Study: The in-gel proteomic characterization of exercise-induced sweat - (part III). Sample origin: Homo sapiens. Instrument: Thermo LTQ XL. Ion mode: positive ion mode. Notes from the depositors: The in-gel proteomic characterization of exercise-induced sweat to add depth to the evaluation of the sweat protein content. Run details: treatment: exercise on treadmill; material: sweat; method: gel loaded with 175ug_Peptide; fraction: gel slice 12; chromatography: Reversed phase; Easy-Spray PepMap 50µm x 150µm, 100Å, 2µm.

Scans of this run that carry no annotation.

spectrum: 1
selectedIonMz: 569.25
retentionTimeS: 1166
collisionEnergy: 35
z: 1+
productMz: [509.21, 550.95, 551.80, 454.93, 550.35, 532.89, 474.94]
height: [100, 37, 14, 13, 6, 6, 6]

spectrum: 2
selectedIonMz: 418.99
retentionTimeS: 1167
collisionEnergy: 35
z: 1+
productMz: [401.05, 400.44, 325.02, 403.14, 401.93, 418.63, 324.42, 304.98, 382.95, 399.06, 375.14, 330.12, 377.95, 329.10]
height: [100, 49, 45, 19, 17, 16, 11, 9, 8, 8, 7, 6, 6, 6]

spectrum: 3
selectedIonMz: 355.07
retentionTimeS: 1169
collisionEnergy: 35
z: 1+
productMz: [266.97, 336.91, 285.10, 339.12, 337.86, 284.50, 260.98]
height: [100, 34, 9, 5, 4, 4, 4]

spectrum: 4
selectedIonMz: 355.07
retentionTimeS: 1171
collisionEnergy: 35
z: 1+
productMz: [266.98, 336.83, 285.00, 337.95, 339.07, 260.91, 354.97]
height: [100, 31, 10, 6, 6, 4, 3]

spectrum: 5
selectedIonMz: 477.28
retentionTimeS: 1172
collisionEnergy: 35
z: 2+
productMz: [458.91, 382.83, 459.92, 383.86, 442.25, 363.06, 236.22, 406.38, 476.91, 247.13, 347.01, 364.34, 435.75, 440.89]
height: [100, 37, 35, 19, 18, 18, 17, 13, 13, 12, 10, 10, 8, 8]

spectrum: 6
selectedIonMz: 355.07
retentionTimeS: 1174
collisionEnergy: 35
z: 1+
productMz: [266.98, 336.90, 284.75, 339.04, 337.90, 354.84, 261.04]
height: [100, 40, 11, 8, 6, 6, 5]

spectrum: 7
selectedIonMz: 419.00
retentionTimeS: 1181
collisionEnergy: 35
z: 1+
productMz: [401.01, 324.91, 400.35, 401.98, 402.99, 330.08, 418.73, 382.39, 375.11, 305.08, 409.03, 342.71, 331.02, 374.29]
height: [100, 50, 40, 13, 13, 12, 12, 10, 9, 8, 7, 6, 6, 5]

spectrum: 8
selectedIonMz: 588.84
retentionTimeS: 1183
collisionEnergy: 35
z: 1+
productMz: [570.94, 570.09, 571.88, 474.83, 494.93, 553.11, 474.07, 494.22, 550.81, 580.19, 588.77, 544.25, 579.37, 544.99]
height: [100, 45, 29, 23, 21, 16, 12, 10, 10, 10, 9, 9, 9, 9]

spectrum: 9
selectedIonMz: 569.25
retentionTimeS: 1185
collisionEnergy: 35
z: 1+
productMz: [509.27, 550.86, 551.68, 454.83, 474.86, 532.87, 475.87, 472.75, 525.19, 527.73]
height: [100, 34, 14, 12, 9, 7, 4, 4, 3, 3]

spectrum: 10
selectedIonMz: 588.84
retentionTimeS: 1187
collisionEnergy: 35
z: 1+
productMz: [570.83, 569.96, 494.95, 552.76, 474.42, 571.51, 529.23, 475.15, 453.05, 530.80, 512.82, 572.34, 492.65, 553.52]
height: [100, 53, 33, 27, 26, 24, 20, 16, 15, 11, 11, 10, 10, 10]

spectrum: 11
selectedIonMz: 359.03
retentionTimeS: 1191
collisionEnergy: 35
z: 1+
productMz: [340.96, 340.35, 341.97, 270.09, 358.81, 327.20, 279.10, 264.95, 315.05, 339.01, 269.10, 331.07, 318.01]
height: [100, 20, 11, 10, 9, 7, 6, 6, 4, 4, 3, 3, 3]

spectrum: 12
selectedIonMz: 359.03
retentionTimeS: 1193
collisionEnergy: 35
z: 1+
productMz: [341.00, 340.34, 358.69, 264.88, 342.03, 339.00, 269.08, 327.02, 318.02, 269.99, 323.01]
height: [100, 14, 10, 10, 9, 7, 6, 5, 4, 4, 3]

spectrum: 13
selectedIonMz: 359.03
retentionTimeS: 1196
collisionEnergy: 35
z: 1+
productMz: [340.95, 340.34, 341.88, 359.01, 264.87, 270.09, 338.91, 315.02, 331.04, 278.95, 317.70, 327.18, 342.72]
height: [100, 18, 15, 10, 9, 9, 7, 5, 5, 4, 3, 3, 3]

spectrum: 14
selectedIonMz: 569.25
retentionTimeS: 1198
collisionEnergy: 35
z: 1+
productMz: [509.24, 550.76, 551.68, 454.85, 474.94, 508.18, 432.91, 532.96, 328.15, 476.02]
height: [100, 40, 18, 10, 6, 6, 4, 4, 3, 3]

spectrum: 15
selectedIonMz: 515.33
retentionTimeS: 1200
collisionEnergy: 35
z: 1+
productMz: [498.30, 497.07, 481.32, 257.28, 175.20, 242.12, 480.31, 341.11, 274.16, 420.92, 421.88, 367.21, 368.22, 385.40]
height: [100, 58, 52, 46, 35, 33, 29, 17, 15, 14, 12, 11, 8, 8]

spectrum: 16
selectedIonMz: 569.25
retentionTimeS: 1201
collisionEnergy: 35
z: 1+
productMz: [509.26, 550.83, 454.84, 508.59, 551.80, 474.83, 533.08, 475.89, 548.78, 527.68, 432.88]
height: [100, 55, 13, 12, 12, 11, 6, 5, 3, 3, 3]

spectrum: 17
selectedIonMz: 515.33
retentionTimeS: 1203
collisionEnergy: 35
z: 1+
productMz: [498.24, 497.00, 257.32, 481.39, 480.29, 175.12, 242.12, 341.10, 420.77, 274.19, 367.19, 225.22, 385.35, 368.34]
height: [100, 56, 42, 40, 38, 33, 32, 14, 13, 12, 11, 10, 9, 9]

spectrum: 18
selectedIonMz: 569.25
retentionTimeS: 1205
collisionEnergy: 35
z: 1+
productMz: [509.38, 551.10, 508.62, 550.35, 454.87, 551.90, 474.92, 568.86, 532.67, 432.87, 327.98, 475.91, 548.93, 525.15]
height: [100, 59, 20, 11, 11, 10, 8, 7, 6, 4, 4, 3, 3, 3]

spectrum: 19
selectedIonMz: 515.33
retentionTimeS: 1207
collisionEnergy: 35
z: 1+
productMz: [498.38, 257.11, 497.51, 481.34, 242.18, 480.26, 496.67, 175.09, 341.25, 274.15, 420.81, 385.35, 224.93, 271.22]
height: [100, 60, 60, 58, 45, 44, 44, 38, 19, 17, 15, 13, 12, 12]

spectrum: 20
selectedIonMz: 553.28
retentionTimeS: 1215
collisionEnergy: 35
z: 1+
productMz: [493.30, 534.91, 536.02, 422.22, 518.08, 458.95, 438.35, 534.30, 516.73, 439.05, 511.36, 508.73, 509.91, 459.92]
height: [100, 55, 52, 32, 19, 14, 12, 10, 9, 8, 7, 7, 7, 7]

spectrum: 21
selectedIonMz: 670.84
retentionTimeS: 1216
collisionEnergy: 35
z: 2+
productMz: [652.90, 652.01, 556.89, 576.84, 556.11, 634.98, 653.80, 634.12, 661.71, 650.77, 624.39, 626.12, 640.24, 611.02]
height: [100, 68, 38, 31, 31, 24, 20, 17, 17, 14, 12, 11, 10, 10]

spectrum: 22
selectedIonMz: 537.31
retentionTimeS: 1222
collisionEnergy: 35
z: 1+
productMz: [519.33, 477.28, 381.22, 518.59, 520.33, 442.86, 422.82, 500.91]
height: [100, 43, 19, 15, 6, 5, 4, 4]

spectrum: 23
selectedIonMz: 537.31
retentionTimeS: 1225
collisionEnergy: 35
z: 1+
productMz: [519.40, 477.24, 381.25, 518.68, 442.86, 521.02]
height: [100, 51, 21, 15, 6, 3]

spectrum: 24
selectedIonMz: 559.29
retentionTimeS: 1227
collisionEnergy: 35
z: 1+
productMz: [499.26, 540.84, 541.85, 517.42, 440.09, 464.92, 522.85, 444.84, 539.19, 524.07, 479.30, 303.27, 521.32, 445.91]
height: [100, 32, 15, 13, 9, 7, 7, 7, 6, 6, 5, 4, 4, 3]

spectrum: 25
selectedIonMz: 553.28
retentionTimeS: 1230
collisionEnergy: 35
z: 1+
productMz: [493.27, 535.01, 536.07, 422.30, 518.40, 438.23, 458.97, 439.10, 516.76, 511.62, 534.20, 482.25, 510.69, 544.30]
height: [100, 57, 47, 31, 20, 15, 14, 12, 11, 10, 8, 6, 5, 5]

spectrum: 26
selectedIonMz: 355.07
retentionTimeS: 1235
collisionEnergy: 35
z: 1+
productMz: [267.06, 336.88, 284.92, 261.04, 337.98, 339.17, 326.93]
height: [100, 37, 13, 5, 4, 4, 3]

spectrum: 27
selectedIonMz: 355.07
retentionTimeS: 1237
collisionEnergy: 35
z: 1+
productMz: [267.08, 336.98, 285.00, 337.99, 336.21, 354.75, 284.35, 339.16, 260.93]
height: [100, 37, 12, 5, 5, 4, 4, 4, 3]

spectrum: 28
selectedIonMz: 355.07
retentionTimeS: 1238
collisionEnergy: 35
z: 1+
productMz: [266.99, 336.86, 284.85, 337.90, 339.06, 354.76, 260.87]
height: [100, 44, 17, 9, 5, 4, 4]

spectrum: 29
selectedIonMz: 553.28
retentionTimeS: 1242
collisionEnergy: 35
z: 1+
productMz: [493.22, 534.95, 535.98, 438.49, 422.33, 518.35, 534.29, 458.88, 532.92, 511.18, 425.17, 517.09, 459.87, 543.59]
height: [100, 44, 40, 20, 19, 16, 11, 9, 9, 8, 7, 7, 7, 5]

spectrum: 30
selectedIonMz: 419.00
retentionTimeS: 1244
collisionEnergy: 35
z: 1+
productMz: [400.98, 400.31, 324.89, 401.75, 398.89, 372.97, 375.00, 390.95, 403.09, 419.05, 304.53, 380.91, 378.25, 402.40]
height: [100, 38, 36, 10, 8, 8, 7, 6, 6, 5, 5, 5, 5, 5]

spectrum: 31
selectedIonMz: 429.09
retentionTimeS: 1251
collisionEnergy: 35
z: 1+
productMz: [411.04, 341.04, 410.36, 411.99, 334.97, 392.72, 387.83, 358.23, 375.01, 408.85, 401.71, 420.01, 315.06, 384.79]
height: [100, 86, 36, 20, 18, 14, 11, 9, 9, 8, 7, 7, 7, 6]

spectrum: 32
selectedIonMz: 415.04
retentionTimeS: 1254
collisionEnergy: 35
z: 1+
productMz: [396.93, 326.98, 396.19, 397.92, 301.01, 378.92, 373.70, 414.87, 320.87, 394.83, 398.91, 385.23, 328.98, 370.55]
height: [100, 87, 20, 12, 8, 8, 8, 7, 6, 5, 4, 4, 3, 3]

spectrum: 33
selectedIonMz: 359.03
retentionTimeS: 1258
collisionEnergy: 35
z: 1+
productMz: [340.85, 341.91, 358.98, 270.10, 264.86, 327.17, 315.11, 339.01, 268.94, 317.77]
height: [100, 8, 7, 5, 5, 5, 4, 4, 4, 4]

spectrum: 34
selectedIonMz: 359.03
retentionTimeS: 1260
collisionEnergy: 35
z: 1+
productMz: [341.02, 340.39, 358.75, 341.82, 264.96, 317.94, 338.95, 315.14, 326.96, 268.91, 323.01, 278.89, 330.56]
height: [100, 32, 14, 13, 6, 6, 5, 4, 4, 4, 3, 3, 3]

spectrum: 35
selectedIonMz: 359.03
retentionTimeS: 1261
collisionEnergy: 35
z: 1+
productMz: [340.94, 340.32, 341.96, 265.05, 358.90, 326.86, 317.97, 268.98, 322.98, 278.94, 338.93, 270.03, 331.15, 312.64]
height: [100, 16, 11, 10, 10, 6, 5, 5, 5, 4, 4, 4, 4, 3]

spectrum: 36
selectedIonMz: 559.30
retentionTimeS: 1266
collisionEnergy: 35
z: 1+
productMz: [499.27, 540.97, 541.83, 440.27, 464.94, 444.87, 479.24, 522.85, 539.42, 517.71, 516.95, 465.99, 515.09, 540.27]
height: [100, 43, 16, 13, 11, 7, 7, 6, 6, 5, 5, 5, 5, 4]

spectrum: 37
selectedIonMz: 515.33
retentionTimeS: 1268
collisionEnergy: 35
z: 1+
productMz: [498.25, 497.12, 481.39, 257.10, 480.35, 175.14, 242.02, 420.76, 274.16, 341.10, 385.23, 496.18, 421.84, 479.02]
height: [100, 77, 46, 42, 35, 33, 30, 19, 13, 12, 11, 11, 11, 11]

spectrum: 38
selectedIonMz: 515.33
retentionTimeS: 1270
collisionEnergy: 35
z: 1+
productMz: [498.29, 497.09, 257.17, 481.30, 480.28, 175.01, 242.08, 274.24, 225.05, 478.92, 420.67, 341.21, 271.22, 368.19]
height: [100, 82, 57, 53, 46, 45, 27, 16, 12, 11, 11, 11, 9, 8]

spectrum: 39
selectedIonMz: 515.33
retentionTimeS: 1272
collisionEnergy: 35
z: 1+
productMz: [498.29, 497.04, 257.17, 481.38, 175.14, 242.10, 480.34, 274.22, 420.66, 341.10, 421.86, 368.27, 271.19, 496.31]
height: [100, 81, 50, 48, 34, 32, 32, 16, 16, 14, 11, 11, 10, 10]

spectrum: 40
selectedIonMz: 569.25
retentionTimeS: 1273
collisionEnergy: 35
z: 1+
productMz: [509.17, 550.91, 551.75, 454.98, 532.86, 550.19, 549.12, 524.57, 475.88, 473.10, 474.86, 522.77]
height: [100, 44, 14, 14, 8, 7, 5, 5, 4, 4, 3, 3]

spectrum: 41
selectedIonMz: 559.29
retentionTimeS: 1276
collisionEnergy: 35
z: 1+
productMz: [499.33, 541.03, 542.19, 444.85, 464.95, 517.30, 440.31, 522.69, 540.28, 465.90, 521.00, 550.61, 428.29, 539.08]
height: [100, 41, 12, 11, 10, 10, 9, 7, 6, 5, 5, 5, 4, 4]

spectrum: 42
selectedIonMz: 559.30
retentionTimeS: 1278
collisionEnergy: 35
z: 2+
productMz: [499.35, 540.93, 541.83, 440.28, 517.27, 465.07, 444.83, 479.32, 522.97, 539.30, 515.08, 520.87, 465.90, 445.84]
height: [100, 58, 23, 12, 10, 10, 8, 8, 7, 6, 5, 5, 5, 4]

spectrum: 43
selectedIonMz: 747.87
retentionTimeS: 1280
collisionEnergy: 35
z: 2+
productMz: [729.88, 729.11, 640.01, 633.63, 674.39, 711.31, 619.40, 545.44, 731.45, 858.66, 653.46, 738.81, 986.60, 617.40]
height: [100, 52, 50, 37, 25, 23, 21, 20, 19, 19, 18, 17, 17, 16]

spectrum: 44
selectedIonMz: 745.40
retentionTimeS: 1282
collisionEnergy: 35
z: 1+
productMz: [617.38, 727.29, 726.46, 728.22, 545.32, 630.86, 651.89, 685.35, 599.29, 631.91, 650.83, 708.66, 710.46, 706.93]
height: [100, 43, 28, 27, 16, 12, 9, 9, 9, 9, 8, 7, 6, 6]

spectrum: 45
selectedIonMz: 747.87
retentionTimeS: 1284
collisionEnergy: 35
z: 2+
productMz: [729.10, 729.82, 730.60, 640.13, 633.99, 617.34, 738.60, 633.12, 711.23, 858.56, 619.47, 674.46, 711.96, 732.50]
height: [100, 79, 64, 52, 38, 32, 30, 29, 26, 25, 21, 18, 17, 16]

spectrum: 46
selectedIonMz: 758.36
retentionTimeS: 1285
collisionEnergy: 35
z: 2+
productMz: [694.60, 739.72, 740.69, 643.92, 749.94, 685.38, 721.88, 663.84, 686.24, 664.82, 971.67, 711.84, 698.78, 530.34]
height: [100, 37, 29, 23, 17, 13, 12, 10, 8, 7, 6, 6, 5, 4]

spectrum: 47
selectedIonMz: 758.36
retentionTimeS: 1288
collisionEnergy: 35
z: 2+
productMz: [694.44, 740.62, 695.08, 739.90, 643.82, 685.78, 739.23, 749.69, 721.78, 722.44, 664.82, 971.47, 712.02, 698.22]
height: [100, 49, 44, 41, 40, 23, 23, 22, 11, 10, 9, 9, 9, 9]

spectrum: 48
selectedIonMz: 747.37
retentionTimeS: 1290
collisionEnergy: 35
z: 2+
productMz: [729.45, 728.56, 632.86, 618.43, 721.25, 617.50, 640.00, 986.70, 652.73, 674.44, 710.75, 858.59, 546.42, 700.85]
height: [100, 89, 73, 47, 33, 30, 25, 17, 17, 16, 16, 15, 15, 14]

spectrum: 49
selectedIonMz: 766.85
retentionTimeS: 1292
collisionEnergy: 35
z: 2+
productMz: [748.71, 748.05, 757.31, 652.22, 749.40, 652.85, 672.38, 673.35, 702.66, 727.89, 705.99, 730.09, 693.24, 757.98]
height: [100, 77, 53, 49, 47, 41, 36, 35, 33, 29, 28, 25, 24, 23]

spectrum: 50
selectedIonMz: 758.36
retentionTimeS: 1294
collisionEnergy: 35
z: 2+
productMz: [694.33, 739.64, 694.95, 740.61, 643.79, 749.74, 685.60, 722.19, 741.39, 644.64, 663.98, 719.89, 737.90, 664.88]
height: [100, 82, 61, 56, 53, 27, 22, 21, 19, 13, 12, 11, 10, 10]

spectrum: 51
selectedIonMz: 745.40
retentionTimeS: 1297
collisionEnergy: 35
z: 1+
productMz: [617.36, 726.96, 630.97, 727.70, 726.10, 709.11, 650.73, 545.47, 728.67, 714.98, 417.46, 682.90, 608.96, 708.01]
height: [100, 67, 64, 49, 37, 31, 26, 20, 20, 12, 12, 10, 10, 9]

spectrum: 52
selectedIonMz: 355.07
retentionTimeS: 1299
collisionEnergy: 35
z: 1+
productMz: [267.03, 336.97, 285.01, 337.91, 336.13, 339.07]
height: [100, 35, 9, 6, 6, 5]

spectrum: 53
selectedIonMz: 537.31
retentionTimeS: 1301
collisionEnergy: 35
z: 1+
productMz: [519.30, 477.38, 381.35, 518.28, 520.51, 442.86, 500.86, 493.10]
height: [100, 37, 17, 8, 7, 7, 5, 4]

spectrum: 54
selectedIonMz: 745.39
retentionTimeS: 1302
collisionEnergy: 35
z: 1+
productMz: [617.43, 726.72, 727.51, 630.66, 728.60, 709.02, 631.59, 545.45, 650.90, 685.94, 608.92, 725.86, 688.19, 685.04]
height: [100, 69, 65, 41, 21, 20, 13, 12, 10, 9, 8, 8, 7, 7]

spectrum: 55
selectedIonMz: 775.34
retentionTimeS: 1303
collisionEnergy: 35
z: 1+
productMz: [756.67, 757.39, 660.71, 758.15, 738.90, 661.51, 678.79, 681.65, 638.69, 748.08, 666.90, 737.51, 730.67, 759.96]
height: [100, 82, 64, 27, 23, 21, 20, 15, 14, 13, 13, 13, 12, 12]

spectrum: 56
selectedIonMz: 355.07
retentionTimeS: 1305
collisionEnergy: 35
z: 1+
productMz: [267.03, 336.95, 284.90, 337.89, 336.17, 354.86, 339.02, 319.01]
height: [100, 36, 14, 5, 4, 4, 3, 3]

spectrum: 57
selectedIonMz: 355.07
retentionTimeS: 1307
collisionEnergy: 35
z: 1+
productMz: [267.04, 336.95, 284.89, 337.92, 336.19, 338.99, 354.85]
height: [100, 41, 13, 7, 6, 5, 4]

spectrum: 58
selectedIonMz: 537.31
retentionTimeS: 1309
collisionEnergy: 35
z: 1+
productMz: [519.56, 477.21, 518.91, 381.31, 442.83, 518.16, 422.74, 478.06, 443.82, 493.21, 516.67, 500.81]
height: [100, 50, 47, 19, 8, 6, 6, 5, 5, 4, 4, 3]

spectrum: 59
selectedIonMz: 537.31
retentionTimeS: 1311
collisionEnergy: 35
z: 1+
productMz: [519.31, 477.39, 381.25, 518.26, 476.56, 520.51, 442.94, 423.12, 493.11]
height: [100, 29, 16, 6, 6, 6, 5, 5, 3]

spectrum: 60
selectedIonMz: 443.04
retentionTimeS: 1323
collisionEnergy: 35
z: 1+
productMz: [424.96, 424.24, 265.98, 426.06, 348.93, 442.88, 399.05, 423.36, 406.91, 401.96, 200.06, 265.11, 329.16, 422.38]
height: [100, 24, 22, 19, 17, 12, 12, 10, 10, 10, 10, 6, 6, 6]

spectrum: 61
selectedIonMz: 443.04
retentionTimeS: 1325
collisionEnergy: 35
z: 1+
productMz: [424.96, 424.26, 426.03, 266.01, 348.87, 442.66, 200.04, 423.08, 399.03, 406.69, 265.06, 329.00, 401.78, 347.95]
height: [100, 55, 53, 36, 34, 17, 16, 15, 12, 11, 10, 9, 8, 7]

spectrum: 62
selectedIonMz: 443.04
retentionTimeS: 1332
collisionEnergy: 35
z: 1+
productMz: [424.92, 424.27, 425.95, 266.11, 348.87, 200.05, 442.74, 265.02, 422.36, 399.03, 231.91, 406.99, 384.81, 328.74]
height: [100, 37, 36, 28, 20, 16, 14, 10, 10, 9, 9, 8, 7, 7]

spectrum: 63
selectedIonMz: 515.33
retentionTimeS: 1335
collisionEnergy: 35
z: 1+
productMz: [496.85, 498.27, 257.19, 481.37, 480.32, 242.10, 175.13, 497.53, 420.87, 479.01, 421.91, 471.12, 225.07, 274.19]
height: [100, 92, 50, 36, 35, 30, 28, 21, 18, 17, 17, 12, 12, 10]

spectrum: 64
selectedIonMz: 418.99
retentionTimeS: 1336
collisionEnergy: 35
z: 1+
productMz: [400.91, 324.93, 400.05, 403.11, 402.02, 418.72, 375.17, 305.02, 382.99, 377.64, 390.62, 380.84, 347.24, 289.18]
height: [100, 16, 16, 10, 10, 9, 8, 5, 4, 4, 4, 4, 4, 4]

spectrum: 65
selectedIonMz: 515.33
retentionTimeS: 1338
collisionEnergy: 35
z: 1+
productMz: [498.25, 497.03, 481.32, 257.18, 480.25, 175.10, 242.03, 496.22, 420.93, 478.87, 471.17, 341.20, 274.25, 400.89]
height: [100, 96, 37, 32, 28, 26, 21, 14, 14, 12, 12, 12, 10, 9]

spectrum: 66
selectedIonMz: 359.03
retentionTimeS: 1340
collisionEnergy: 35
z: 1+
productMz: [341.01, 340.37, 358.81, 342.04, 339.01, 323.08, 317.78, 315.15, 270.10, 327.03, 269.03, 314.28, 286.95, 330.45]
height: [100, 32, 14, 10, 9, 8, 7, 6, 5, 5, 4, 4, 4, 4]

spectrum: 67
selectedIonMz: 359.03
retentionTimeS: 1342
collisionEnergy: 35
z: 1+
productMz: [340.85, 264.87, 359.05, 338.83, 270.01, 317.91, 314.92, 323.01, 341.89, 330.09, 286.84]
height: [100, 7, 7, 5, 4, 4, 4, 4, 4, 3, 3]

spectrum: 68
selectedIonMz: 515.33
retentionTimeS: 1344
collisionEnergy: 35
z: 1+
productMz: [497.01, 498.25, 257.22, 480.22, 175.15, 242.09, 481.34, 420.90, 478.93, 401.04, 341.27, 421.92, 506.04, 385.15]
height: [100, 70, 34, 26, 25, 21, 21, 15, 14, 13, 10, 10, 9, 8]

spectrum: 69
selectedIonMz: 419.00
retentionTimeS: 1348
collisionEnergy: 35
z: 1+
productMz: [401.04, 400.29, 325.01, 402.01, 403.09, 382.86, 324.32, 375.05, 398.90, 377.87, 304.99, 374.20, 342.96, 329.93]
height: [100, 33, 13, 11, 9, 9, 7, 6, 6, 5, 5, 5, 4, 4]

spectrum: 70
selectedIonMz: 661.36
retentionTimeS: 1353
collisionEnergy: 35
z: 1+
productMz: [643.47, 642.84, 546.86, 642.20, 644.47, 624.74, 566.76, 616.90, 640.98, 524.92, 567.77, 626.41, 601.58, 359.09]
height: [100, 45, 35, 27, 26, 17, 15, 13, 12, 11, 11, 10, 10, 9]

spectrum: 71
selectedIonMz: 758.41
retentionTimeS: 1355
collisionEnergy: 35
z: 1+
productMz: [740.48, 694.66, 739.58, 644.11, 741.46, 698.53, 714.11, 722.24, 697.50, 749.73, 643.37, 723.28, 696.16, 685.59]
height: [100, 66, 58, 34, 32, 13, 12, 11, 10, 10, 10, 10, 9, 9]

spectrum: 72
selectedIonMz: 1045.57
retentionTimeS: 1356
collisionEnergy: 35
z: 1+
productMz: [1027.64, 1015.60, 1028.67, 1001.70, 1027.03, 997.46, 758.33, 1009.43, 845.56, 741.61, 983.71, 584.37, 1025.63, 1011.64]
height: [100, 52, 33, 29, 26, 11, 11, 10, 9, 9, 8, 7, 6, 6]

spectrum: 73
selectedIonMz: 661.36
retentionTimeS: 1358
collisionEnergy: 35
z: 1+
productMz: [643.45, 642.50, 644.45, 546.89, 625.14, 617.55, 626.37, 631.20, 566.93, 548.17, 613.49, 627.30, 359.32, 616.79]
height: [100, 46, 45, 25, 20, 16, 12, 10, 10, 9, 9, 8, 8, 8]

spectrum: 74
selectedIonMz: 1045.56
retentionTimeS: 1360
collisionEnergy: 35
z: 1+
productMz: [1027.59, 1028.59, 1015.56, 1001.62, 758.54, 1026.88, 1009.63, 997.65, 698.29, 521.29, 741.43, 1010.64, 652.32, 983.76]
height: [100, 39, 36, 25, 21, 15, 11, 11, 9, 8, 8, 6, 6, 6]

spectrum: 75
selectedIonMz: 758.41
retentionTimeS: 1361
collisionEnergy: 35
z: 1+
productMz: [740.45, 741.42, 739.47, 714.40, 694.24, 694.97, 643.82, 698.43, 721.92, 663.73, 722.71, 728.49, 566.29, 685.73]
height: [100, 51, 28, 25, 23, 22, 19, 19, 12, 10, 10, 9, 9, 8]

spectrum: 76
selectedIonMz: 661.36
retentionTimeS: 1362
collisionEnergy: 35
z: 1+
productMz: [643.46, 644.39, 642.65, 617.30, 546.79, 582.43, 626.38, 359.21, 627.42, 631.19, 652.13, 625.76, 566.40, 524.86]
height: [100, 56, 50, 29, 15, 12, 10, 10, 10, 9, 9, 8, 8, 8]

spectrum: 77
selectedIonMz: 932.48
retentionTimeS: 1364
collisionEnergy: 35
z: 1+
productMz: [914.53, 913.80, 902.48, 915.46, 888.50, 896.02, 897.47, 885.43, 817.55, 758.46, 871.50, 741.26, 898.57, 818.42]
height: [100, 40, 38, 38, 30, 26, 15, 13, 12, 12, 11, 11, 10, 9]

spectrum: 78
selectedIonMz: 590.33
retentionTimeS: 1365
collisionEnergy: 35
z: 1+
productMz: [572.14, 573.12, 546.28, 554.11, 571.46, 495.89, 475.88, 580.23, 496.98, 556.18, 575.08, 567.88, 559.95, 555.18]
height: [100, 87, 66, 29, 27, 16, 14, 13, 13, 13, 11, 10, 10, 9]

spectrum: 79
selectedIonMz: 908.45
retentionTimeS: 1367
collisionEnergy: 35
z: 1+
productMz: [890.41, 891.44, 889.56, 616.67, 487.38, 793.94, 871.80, 843.65, 615.95, 793.24, 893.70, 884.45, 848.57, 861.85]
height: [100, 94, 90, 58, 53, 44, 35, 27, 24, 21, 20, 20, 19, 18]

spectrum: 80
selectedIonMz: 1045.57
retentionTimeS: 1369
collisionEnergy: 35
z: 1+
productMz: [1027.55, 1028.56, 1015.65, 1001.64, 758.57, 1009.57, 741.44, 983.61, 845.57, 1010.73, 521.32, 828.61, 1011.63, 930.73]
height: [100, 43, 39, 32, 21, 14, 12, 11, 9, 8, 8, 6, 6, 5]

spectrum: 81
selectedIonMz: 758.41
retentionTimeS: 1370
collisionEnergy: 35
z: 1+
productMz: [740.64, 694.53, 741.52, 739.83, 643.82, 714.63, 739.21, 728.17, 737.96, 697.86, 721.90, 698.60, 723.27, 644.72]
height: [100, 59, 41, 38, 23, 17, 13, 12, 11, 10, 9, 9, 9, 8]

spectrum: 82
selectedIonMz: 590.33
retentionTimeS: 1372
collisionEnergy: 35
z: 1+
productMz: [572.03, 546.35, 572.73, 573.36, 571.20, 553.75, 495.89, 580.65, 496.98, 581.40, 359.18, 554.79, 475.94, 556.28]
height: [100, 81, 58, 52, 34, 27, 25, 24, 24, 24, 24, 14, 14, 13]

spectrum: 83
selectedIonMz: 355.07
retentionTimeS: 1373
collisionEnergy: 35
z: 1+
productMz: [266.99, 337.06, 284.88, 336.26, 270.20, 354.68, 338.11, 261.05, 339.05, 310.09]
height: [100, 40, 17, 12, 6, 5, 5, 4, 3, 3]

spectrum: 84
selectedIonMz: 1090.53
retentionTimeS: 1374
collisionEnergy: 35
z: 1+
productMz: [1071.64, 1045.55, 1073.51, 1072.59, 1046.57, 1015.52, 1059.88, 975.71, 1016.50, 1053.60, 1070.25, 961.41, 1044.50, 1000.30]
height: [100, 96, 88, 86, 70, 57, 38, 35, 29, 27, 22, 21, 19, 17]

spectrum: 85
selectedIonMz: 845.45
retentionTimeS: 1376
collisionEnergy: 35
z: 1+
productMz: [826.86, 827.52, 815.39, 730.95, 828.35, 809.85, 751.58, 801.49, 708.96, 783.46, 798.80, 784.68, 808.72, 825.39]
height: [100, 58, 47, 43, 42, 29, 16, 15, 14, 14, 12, 11, 11, 9]

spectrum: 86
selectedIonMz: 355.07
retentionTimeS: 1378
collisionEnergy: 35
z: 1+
productMz: [267.00, 336.92, 285.07, 338.02, 270.18, 339.13, 354.74, 311.00, 260.86]
height: [100, 45, 13, 9, 6, 6, 5, 3, 3]

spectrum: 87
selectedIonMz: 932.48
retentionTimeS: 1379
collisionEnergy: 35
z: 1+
productMz: [914.73, 913.97, 902.59, 888.60, 817.63, 915.57, 896.54, 913.04, 818.40, 795.76, 895.60, 894.31, 758.40, 741.46]
height: [100, 96, 50, 48, 45, 42, 31, 24, 23, 18, 17, 16, 16, 12]

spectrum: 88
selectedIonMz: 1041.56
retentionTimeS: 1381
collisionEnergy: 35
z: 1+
productMz: [827.39, 1022.74, 1024.28, 1023.40, 895.61, 926.80, 681.56, 601.54, 1010.67, 996.74, 998.75, 828.03, 1020.32, 990.19]
height: [100, 27, 14, 9, 8, 7, 7, 7, 6, 6, 6, 6, 6, 6]

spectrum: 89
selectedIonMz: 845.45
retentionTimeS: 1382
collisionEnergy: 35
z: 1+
productMz: [827.66, 828.55, 829.60, 816.49, 731.66, 815.34, 810.10, 827.05, 732.65, 799.41, 826.04, 801.51, 661.38, 811.36]
height: [100, 95, 30, 30, 26, 24, 22, 19, 17, 14, 14, 13, 11, 10]

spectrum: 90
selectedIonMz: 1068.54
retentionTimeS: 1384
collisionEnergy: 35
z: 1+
productMz: [911.53, 1049.52, 1023.50, 912.68, 1050.54, 1037.60, 893.30, 1024.66, 1006.87, 1007.87, 867.50, 894.48, 1031.69, 1032.60]
height: [100, 53, 48, 47, 42, 17, 15, 15, 15, 15, 13, 10, 10, 9]

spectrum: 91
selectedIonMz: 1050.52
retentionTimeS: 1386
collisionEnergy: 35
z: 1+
productMz: [1032.56, 1020.64, 1031.90, 1014.56, 1002.59, 1033.56, 1015.53, 876.47, 1007.56, 1013.27, 935.87, 985.55, 471.14, 489.22]
height: [100, 35, 27, 27, 25, 14, 14, 8, 7, 7, 7, 7, 6, 5]
